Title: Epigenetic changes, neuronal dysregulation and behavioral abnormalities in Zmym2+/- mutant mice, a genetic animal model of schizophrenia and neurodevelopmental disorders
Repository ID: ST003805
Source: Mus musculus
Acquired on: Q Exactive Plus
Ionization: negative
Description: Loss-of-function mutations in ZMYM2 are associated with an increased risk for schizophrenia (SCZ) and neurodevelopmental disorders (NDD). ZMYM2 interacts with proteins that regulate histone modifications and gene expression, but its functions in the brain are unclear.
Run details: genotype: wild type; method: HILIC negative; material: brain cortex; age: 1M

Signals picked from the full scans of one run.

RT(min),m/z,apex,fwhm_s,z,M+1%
8.20,76.970,1.5e6,1,-,-
8.20,194.906,1.3e6,23,-,-
8.20,272.884,3.8e5,17,-,-
8.20,293.045,3.0e5,5,-,-
8.21,271.058,4.0e5,5,1,12
8.22,228.052,2.6e5,5,1,12
8.22,195.906,1.9e5,22,-,-
8.22,99.009,1.6e5,1,-,-
8.22,122.976,8.1e5,4,-,-
8.22,306.077,2.3e5,26,1,11
8.22,246.062,2.1e5,5,-,-
8.22,289.068,1.6e5,5,-,-
8.23,85.030,1.5e5,6,-,-
8.23,123.992,1.5e5,6,-,-
8.23,94.981,1.6e6,4,-,-
8.23,76.970,1.6e6,4,-,-
8.24,73.030,3.1e5,3,-,-
8.24,99.009,1.5e5,3,-,-
8.24,116.929,6.8e5,16,-,-
8.25,130.087,1.7e5,1,-,-
8.26,155.947,1.1e6,14,-,-
8.26,136.937,1.3e5,17,-,-
8.28,94.981,1.5e6,2,-,-
8.28,130.087,1.8e5,3,-,-
8.29,73.030,3.1e5,3,-,-
8.30,122.976,7.9e5,4,-,-
8.31,99.009,1.4e5,4,-,-
8.31,141.017,5.1e5,2,-,-
8.32,94.981,1.5e6,3,-,-
8.32,130.087,1.6e5,1,1,11
8.32,76.970,1.5e6,6,-,-
8.34,130.087,1.9e5,3,-,-
8.34,155.947,1.1e6,7,-,-
8.34,121.030,2.4e5,4,-,-
8.35,94.981,1.5e6,2,-,-
8.35,123.992,1.3e5,3,-,-
8.36,96.976,2.2e5,3,-,-
8.37,73.030,3.2e5,4,-,-
8.37,99.009,1.4e5,5,-,-
8.38,76.970,1.5e6,2,-,-
8.38,96.977,1.7e5,2,-,-
8.39,94.981,1.6e6,2,-,-
8.40,122.976,7.3e5,2,-,-
8.40,123.991,1.4e5,2,-,-
8.40,130.087,1.9e5,3,-,-
8.41,76.970,1.4e6,2,-,-
8.41,94.981,1.4e6,1,-,-
8.41,96.960,1.4e5,6,-,-
8.41,353.005,4.6e5,6,1,9
8.43,155.947,1.1e6,2,-,-
8.43,73.030,3.2e5,5,-,-
8.44,94.981,1.5e6,1,-,-
8.44,141.017,5.7e5,16,-,-
8.44,76.970,1.5e6,2,-,-
8.44,136.937,1.5e5,12,-,-
8.45,121.030,2.3e5,7,-,-
8.45,99.009,1.4e5,12,-,-
8.45,122.976,8.0e5,4,-,-
8.45,186.974,3.4e5,126,-,-
8.45,123.992,1.3e5,8,-,-
8.46,94.981,1.5e6,2,-,-
8.47,130.087,1.9e5,5,-,-
8.49,122.976,7.4e5,3,-,-
8.49,76.970,1.5e6,2,-,-
8.50,347.041,2.6e5,7,-,-
8.50,94.981,1.5e6,2,-,-
8.50,96.970,1.4e6,9,-,-
8.51,76.970,1.6e6,2,-,-
8.51,205.036,1.2e6,5,1,7
8.52,116.929,2.8e5,13,-,-
8.52,145.014,1.4e5,7,-,-
8.53,187.025,2.0e5,5,-,-
8.53,130.087,1.9e5,3,-,-
8.53,122.976,7.6e5,2,-,-
8.54,96.976,2.3e5,3,-,-
8.54,73.030,3.1e5,4,1,6
8.55,154.943,1.6e5,3,-,-
8.55,76.970,1.5e6,2,-,-
8.56,155.947,1.2e6,4,-,-
8.58,76.970,1.5e6,2,-,-
8.58,121.030,2.1e5,31,-,-
8.58,136.937,1.7e5,11,-,-
8.58,96.960,1.4e5,3,-,-
8.59,96.976,2.2e5,2,-,-
8.60,87.009,2.6e5,2,-,-
8.61,96.976,2.2e5,4,-,-
8.61,130.087,2.0e5,4,-,-
8.61,89.024,1.3e6,12,-,-
8.61,112.052,4.9e5,2,-,-
8.61,157.014,2.4e5,5,-,-
8.62,129.019,3.3e5,2,-,-
8.62,175.025,2.1e5,5,1,8
8.63,76.970,1.5e6,4,-,-
8.63,73.030,2.9e5,4,-,-
8.63,94.981,1.5e6,3,-,-
8.63,89.024,1.2e6,1,-,-
8.63,122.976,7.0e5,3,1,4
8.63,115.004,2.5e5,48,1,7
8.64,85.030,4.4e5,2,-,-
8.64,237.008,1.5e5,5,-,-
